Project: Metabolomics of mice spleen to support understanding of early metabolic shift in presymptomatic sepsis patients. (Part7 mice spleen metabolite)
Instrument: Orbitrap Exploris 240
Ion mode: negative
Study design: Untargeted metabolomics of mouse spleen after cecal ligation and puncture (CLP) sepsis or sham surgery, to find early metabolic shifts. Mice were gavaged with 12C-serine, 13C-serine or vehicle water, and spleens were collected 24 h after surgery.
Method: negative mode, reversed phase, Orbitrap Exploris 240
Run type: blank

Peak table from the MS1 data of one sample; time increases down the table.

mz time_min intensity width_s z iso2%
542.822 8.19 9.1e4 70 - -
155.897 8.19 4.3e4 55 - -
582.881 8.19 3.3e4 9 - -
573.789 8.19 3.1e4 21 - -
672.780 8.19 3.1e4 15 - -
327.906 8.19 2.8e4 5 - -
508.874 8.20 4.6e4 68 - -
318.872 8.20 3.9e4 4 - -
530.792 8.20 3.7e4 34 - -
146.884 8.20 3.3e4 13 - -
119.033 8.20 3.0e4 14 - -
538.826 8.20 3.0e4 14 - -
157.863 8.20 2.9e4 10 - -
594.838 8.20 2.5e4 12 - -
285.909 8.20 2.4e4 6 - -
676.797 8.22 7.5e4 74 - -
446.161 8.22 4.8e4 55 - -
242.082 8.22 4.6e4 3 - -
437.222 8.22 3.5e4 3 - -
256.921 8.22 2.8e4 11 - -
261.900 8.22 2.5e4 8 - -
477.778 8.22 2.4e4 4 - -
793.691 8.23 4.1e4 36 - -
507.876 8.23 4.0e4 48 - -
654.806 8.23 3.6e4 34 - -
182.902 8.23 3.3e4 35 - -
535.808 8.23 2.4e4 5 - -
242.852 8.23 2.3e4 6 - -
295.137 8.24 5.3e4 7 - -
608.735 8.24 2.7e4 3 - -
592.837 8.25 7.0e4 65 - -
330.827 8.25 3.8e4 11 - -
481.793 8.25 3.0e4 9 - -
251.915 8.25 2.5e4 9 - -
251.938 8.26 4.2e4 34 - -
179.903 8.26 3.3e4 11 - -
204.974 8.26 2.4e4 12 - -
617.767 8.27 4.0e4 21 - -
541.824 8.27 3.7e4 15 - -
480.811 8.27 3.5e4 4 - -
102.957 8.27 3.5e4 16 - -
188.887 8.27 3.2e4 3 - -
606.735 8.27 2.9e4 5 - -
320.833 8.27 2.5e4 7 - -
195.855 8.27 2.3e4 5 - -
456.006 8.28 7.8e4 3 - -
216.883 8.28 7.0e4 45 - -
525.988 8.28 4.9e4 3 - -
112.988 8.28 4.5e4 5 - -
259.872 8.28 3.5e4 7 - -
214.880 8.28 3.2e4 7 - -
344.864 8.28 2.9e4 23 - -
75.009 8.28 2.7e4 7 - -
384.935 8.29 5.4e4 40 - -
657.749 8.29 4.3e4 12 - -
233.890 8.29 2.7e4 5 - -
474.192 8.30 3.5e4 13 - -
778.712 8.30 3.2e4 8 - -
147.935 8.30 3.0e4 7 - -
538.802 8.30 3.0e4 11 - -
117.000 8.30 3.0e4 18 - -
124.891 8.30 3.0e4 13 - -
339.858 8.30 2.4e4 3 - -
660.824 8.31 4.6e4 63 - -
342.854 8.31 4.5e4 73 - -
417.849 8.31 4.1e4 12 - -
284.878 8.31 3.7e4 17 - -
488.778 8.31 3.1e4 5 - -
191.946 8.31 2.7e4 6 - -
406.847 8.33 6.8e4 89 - -
616.768 8.33 3.6e4 9 - -
159.008 8.33 3.4e4 12 - -
318.872 8.33 3.3e4 9 - -
162.934 8.33 2.6e4 7 - -
161.894 8.35 5.1e4 36 - -
224.909 8.35 4.6e4 52 - -
274.960 8.35 3.9e4 7 - -
517.779 8.35 3.2e4 25 - -
340.203 8.35 3.1e4 7 - -
276.896 8.35 2.9e4 8 - -
256.921 8.35 2.8e4 10 - -
214.926 8.35 2.7e4 3 - -
669.749 8.36 4.2e4 68 - -
550.800 8.36 3.8e4 9 - -
270.971 8.36 3.7e4 38 - -
186.853 8.36 3.4e4 13 - -
426.103 8.36 3.0e4 10 - -
790.696 8.36 3.0e4 6 - -
262.858 8.36 2.9e4 9 - -
201.867 8.36 2.6e4 5 - -
446.906 8.37 5.4e4 69 - -
672.780 8.37 4.2e4 14 - -
325.907 8.37 3.9e4 31 - -
327.906 8.37 3.6e4 30 - -
136.984 8.37 3.6e4 6 - -
384.874 8.37 3.3e4 8 - -
477.778 8.37 3.2e4 18 - -
394.818 8.37 3.0e4 22 - -
265.877 8.37 2.5e4 9 - -
355.849 8.37 2.3e4 9 - -
289.895 8.38 5.2e4 65 - -
197.808 8.38 3.5e4 5 - -
480.811 8.38 3.2e4 9 - -
488.808 8.38 3.0e4 7 - -
240.855 8.38 3.0e4 8 - -
592.762 8.38 2.5e4 4 - -
204.897 8.38 2.5e4 9 - -
180.906 8.39 8.9e4 61 - -
514.893 8.39 6.1e4 33 - -
102.957 8.39 3.4e4 5 - -
218.952 8.39 3.3e4 23 - -
219.951 8.40 8.6e4 13 - -
593.796 8.40 5.8e4 43 - -
538.826 8.40 3.2e4 7 - -
166.994 8.40 2.7e4 6 - -
312.172 8.40 2.6e4 4 - -
209.929 8.40 2.2e4 9 - -
333.865 8.40 2.1e4 5 - -
257.920 8.41 5.1e4 24 - -
437.222 8.41 4.4e4 3 - -
105.017 8.41 3.3e4 3 - -
124.891 8.41 3.1e4 7 - -
365.884 8.41 2.5e4 5 - -
562.778 8.41 2.3e4 5 - -
176.909 8.42 8.6e4 65 - -
670.780 8.42 7.2e4 63 - -
393.894 8.42 5.3e4 36 - -
133.904 8.42 4.2e4 66 - -
160.893 8.42 3.8e4 49 - -
156.895 8.42 3.6e4 24 - -
678.797 8.42 3.5e4 32 - -
518.831 8.42 3.2e4 5 - -
141.868 8.42 3.0e4 8 - -
286.051 8.43 8.8e4 3 - -
488.829 8.43 7.2e4 76 - -
93.909 8.43 5.4e4 57 - -
312.837 8.43 4.1e4 8 - -
576.862 8.43 4.0e4 24 - -
216.870 8.43 3.6e4 38 - -
397.138 8.43 3.4e4 8 - -
178.961 8.43 2.6e4 8 - -
75.009 8.43 2.4e4 7 - -
222.841 8.43 2.2e4 5 - -
171.947 8.45 3.4e4 29 - -
348.839 8.45 2.9e4 7 - -
507.875 8.45 2.9e4 8 - -
186.114 8.45 2.6e4 8 - -
220.896 8.46 8.2e4 45 - -
102.934 8.46 7.8e4 24 - -
624.707 8.46 4.5e4 73 - -
278.890 8.46 4.4e4 49 - -
305.860 8.46 3.8e4 54 - -
269.877 8.47 5.2e4 56 - -
132.923 8.47 3.2e4 11 - -
187.889 8.47 3.1e4 24 - -
261.881 8.47 2.7e4 9 - -
602.765 8.47 2.6e4 9 - -
387.286 8.49 8.9e4 3 - -
204.018 8.49 6.1e4 54 - -
175.910 8.49 4.8e4 55 - -
582.881 8.49 3.5e4 15 - -
608.736 8.49 3.5e4 10 - -
314.848 8.49 3.4e4 10 - -
274.960 8.49 2.8e4 3 - -
185.875 8.49 2.5e4 5 - -
302.874 8.50 3.6e4 52 - -
128.871 8.50 3.4e4 14 - -
187.873 8.50 3.4e4 24 - -
228.897 8.50 3.4e4 18 - -
188.888 8.50 3.1e4 26 - -
464.880 8.50 3.1e4 13 - -
214.926 8.50 2.9e4 7 - -
466.796 8.50 2.6e4 12 - -
476.831 8.51 6.3e4 84 - -
190.934 8.51 6.0e4 30 - -
479.066 8.51 5.5e4 3 - -
615.042 8.51 5.5e4 3 - -
611.718 8.51 3.7e4 15 - -
257.906 8.51 3.0e4 7 - -
388.890 8.51 2.4e4 9 - -
213.873 8.52 9.3e4 59 - -
281.903 8.52 8.5e4 49 - -
193.857 8.52 7.3e4 57 - -
191.860 8.52 7.3e4 53 - -
228.908 8.52 6.7e4 49 - -
426.829 8.52 6.2e4 28 - -
295.882 8.52 6.1e4 16 - -
175.962 8.52 5.7e4 28 - -
165.844 8.52 5.4e4 42 - -
103.920 8.52 5.1e4 67 - -
271.874 8.52 5.0e4 28 - -
410.812 8.52 4.5e4 61 - -
251.938 8.52 4.0e4 21 - -
165.894 8.52 4.0e4 40 - -
131.944 8.52 3.9e4 22 - -
173.876 8.52 3.7e4 26 - -
119.033 8.52 3.6e4 9 - -
176.949 8.52 3.5e4 8 - -
306.908 8.52 3.3e4 32 - -
203.074 8.52 3.2e4 30 - -
276.896 8.52 2.9e4 7 - -
202.929 8.52 2.7e4 9 - -
86.947 8.52 2.6e4 7 - -
656.715 8.53 8.7e4 30 - -
106.944 8.53 4.9e4 41 - -
860.676 8.53 3.5e4 3 - -
617.768 8.53 3.2e4 13 - -
414.851 8.53 2.9e4 16 - -
468.816 8.53 2.6e4 13 - -
189.940 8.53 2.5e4 5 - -
309.857 8.54 4.7e4 39 - -
474.781 8.54 4.5e4 65 - -
344.864 8.54 3.4e4 3 - -
262.858 8.54 3.1e4 3 - -
790.695 8.54 3.0e4 10 - -
292.883 8.54 2.8e4 9 - -
174.865 8.54 2.8e4 11 - -
181.908 8.54 2.7e4 11 - -
405.848 8.54 2.7e4 4 - -
744.785 8.54 2.7e4 10 - -
464.163 8.54 2.6e4 9 - -
174.908 8.56 7.0e4 62 - -
222.901 8.56 5.4e4 22 - -
237.931 8.56 5.1e4 55 - -
324.835 8.56 4.4e4 60 - -
294.880 8.56 4.3e4 36 - -
403.849 8.56 3.9e4 15 - -
346.863 8.56 3.9e4 70 - -
406.862 8.56 3.9e4 40 - -
178.904 8.56 3.8e4 39 - -
141.936 8.56 3.0e4 30 - -
616.768 8.56 2.9e4 7 - -
318.872 8.56 2.6e4 5 - -
131.951 8.57 8.3e4 68 - -
433.128 8.57 6.7e4 5 - -
136.902 8.57 6.2e4 22 - -
511.071 8.57 5.8e4 5 - -
443.083 8.57 5.4e4 7 - -
724.703 8.57 5.3e4 60 - -
165.933 8.57 5.1e4 47 - -
190.888 8.57 4.5e4 64 - -
517.779 8.57 3.2e4 13 - -
384.874 8.57 3.1e4 7 - -
182.902 8.57 2.9e4 15 - -
518.831 8.57 2.7e4 11 - -
562.777 8.57 2.4e4 5 - -
125.899 8.58 7.6e4 61 - -
173.909 8.58 6.6e4 45 - -
453.787 8.58 5.7e4 65 - -
283.856 8.58 5.5e4 21 - -
524.775 8.58 5.2e4 45 - -
308.864 8.58 5.1e4 64 - -
171.879 8.58 5.0e4 24 - -
673.742 8.58 4.9e4 6 - -
349.903 8.58 4.8e4 72 - -
309.153 8.58 4.1e4 15 - -
355.849 8.58 3.4e4 10 - -
136.984 8.58 3.4e4 12 - -
141.868 8.58 2.8e4 5 - -
488.779 8.58 2.8e4 15 - -
186.853 8.58 2.8e4 6 - -
209.923 8.59 6.5e4 20 - -
382.131 8.59 5.8e4 5 - -
205.883 8.59 5.6e4 55 - -
579.059 8.59 5.0e4 6 - -
266.896 8.59 4.6e4 51 - -
227.901 8.59 3.5e4 55 - -
507.876 8.59 3.3e4 12 - -
690.694 8.59 3.2e4 7 - -
426.103 8.59 2.8e4 10 - -
247.902 8.60 9.2e4 57 - -
200.859 8.60 8.7e4 13 - -
184.856 8.60 7.5e4 51 - -
471.837 8.60 6.9e4 80 - -
497.849 8.60 6.0e4 13 - -
259.872 8.60 4.9e4 7 - -
284.878 8.60 4.6e4 7 - -
515.823 8.60 4.4e4 47 - -
157.863 8.60 3.9e4 14 - -
114.949 8.60 3.7e4 28 - -
159.008 8.60 3.0e4 6 - -
474.193 8.60 2.6e4 17 - -
488.808 8.60 2.5e4 5 - -
325.833 8.61 5.7e4 33 - -
260.917 8.61 5.4e4 59 - -
348.839 8.61 4.1e4 12 - -
654.806 8.61 3.8e4 19 - -
756.739 8.61 3.7e4 11 - -
530.792 8.61 3.1e4 8 - -
233.155 8.62 5.1e4 3 - -
526.851 8.62 4.7e4 11 - -
452.923 8.62 4.3e4 78 - -
126.874 8.62 4.0e4 51 - -
576.862 8.63 3.8e4 13 - -
223.951 8.63 3.8e4 26 - -
440.886 8.64 7.9e4 15 - -
209.919 8.64 4.0e4 10 - -
573.789 8.64 4.0e4 12 - -
271.192 8.64 4.0e4 3 - -
768.693 8.64 3.3e4 9 - -
372.900 8.64 3.1e4 11 - -
176.949 8.64 2.7e4 9 - -
451.808 8.65 4.2e4 22 - -
672.780 8.65 3.6e4 11 - -
218.868 8.65 3.3e4 11 - -
147.942 8.65 3.0e4 3 - -
130.939 8.65 2.6e4 15 - -
219.951 8.67 9.2e4 15 - -
657.749 8.67 3.8e4 18 - -
306.859 8.67 3.3e4 17 - -
557.814 8.67 3.0e4 9 - -
132.923 8.67 2.9e4 4 - -
602.765 8.67 2.6e4 7 - -
227.887 8.67 2.5e4 5 - -
253.965 8.67 2.5e4 7 - -
121.904 8.68 7.8e4 4 - -
171.947 8.68 5.5e4 9 - -
190.934 8.68 5.4e4 12 - -
312.837 8.68 4.9e4 9 - -
248.922 8.68 3.5e4 26 - -
483.792 8.68 3.2e4 5 - -
230.905 8.68 2.9e4 5 - -
582.881 8.68 2.8e4 9 - -
458.161 8.69 9.4e4 3 - -
88.933 8.69 4.9e4 51 - -
489.825 8.69 4.1e4 78 - -
778.712 8.69 3.2e4 8 - -
669.749 8.69 3.2e4 10 - -
292.883 8.69 3.2e4 7 - -
357.922 8.69 2.9e4 9 - -
365.884 8.69 2.5e4 14 - -
667.704 8.69 2.5e4 4 - -
330.899 8.69 2.5e4 9 - -
318.872 8.69 2.3e4 4 - -
146.935 8.70 6.2e4 72 - -
598.854 8.70 4.9e4 20 - -
480.811 8.70 4.4e4 14 - -
338.873 8.70 4.0e4 20 - -
102.957 8.70 3.3e4 5 - -
320.833 8.70 3.2e4 8 - -
75.009 8.70 3.0e4 7 - -
535.807 8.70 3.0e4 4 - -
221.842 8.70 2.8e4 6 - -
299.825 8.70 2.7e4 4 - -
134.988 8.70 2.3e4 7 - -
523.774 8.71 5.4e4 15 - -
143.932 8.71 5.3e4 43 - -
505.801 8.71 5.1e4 59 - -
324.908 8.71 4.6e4 8 - -
530.793 8.71 3.9e4 4 - -
256.921 8.71 3.8e4 5 - -
204.974 8.71 3.7e4 7 - -
181.907 8.71 3.5e4 5 - -
673.741 8.71 3.1e4 8 - -
330.827 8.71 2.9e4 7 - -
271.893 8.72 6.8e4 7 - -
207.976 8.72 6.3e4 53 - -
353.849 8.72 5.2e4 45 - -
294.954 8.72 4.4e4 12 - -
119.033 8.72 3.6e4 9 - -
519.778 8.72 3.3e4 7 - -
238.859 8.72 3.2e4 6 - -
208.977 8.72 2.6e4 8 - -
604.792 8.73 4.3e4 41 - -
394.818 8.73 3.8e4 4 - -
146.884 8.73 3.6e4 22 - -
679.705 8.73 3.5e4 7 - -
594.838 8.73 3.1e4 7 - -
538.801 8.73 3.0e4 5 - -
860.680 8.73 2.7e4 3 - -
624.755 8.74 4.2e4 71 - -
263.866 8.74 4.0e4 8 - -
494.815 8.74 2.9e4 4 - -
143.914 8.74 2.8e4 5 - -
617.767 8.74 2.8e4 5 - -
556.720 8.75 3.2e4 7 - -
114.949 8.75 3.1e4 6 - -
130.875 8.75 2.3e4 5 - -
159.887 8.77 3.1e4 12 - -
444.879 8.78 4.7e4 5 - -
102.934 8.79 7.0e4 15 - -
614.187 8.79 6.3e4 5 - -
380.922 8.79 5.8e4 5 - -
152.978 8.79 4.8e4 9 - -
582.180 8.79 4.5e4 4 - -
141.936 8.79 4.5e4 8 - -
305.870 8.79 3.4e4 86 - -
647.132 8.80 8.6e4 3 - -
217.952 8.80 8.6e4 7 - -
185.947 8.80 8.5e4 6 - -
944.516 8.80 8.2e4 3 - -
555.196 8.80 7.4e4 3 - -
683.256 8.80 7.3e4 4 - -
572.147 8.80 6.7e4 4 - -
203.074 8.80 6.7e4 5 - -
839.141 8.80 6.6e4 3 - -
131.944 8.80 6.2e4 5 - -
186.113 8.80 5.7e4 5 - -
353.200 8.80 5.3e4 5 - -
231.924 8.80 5.0e4 3 - -
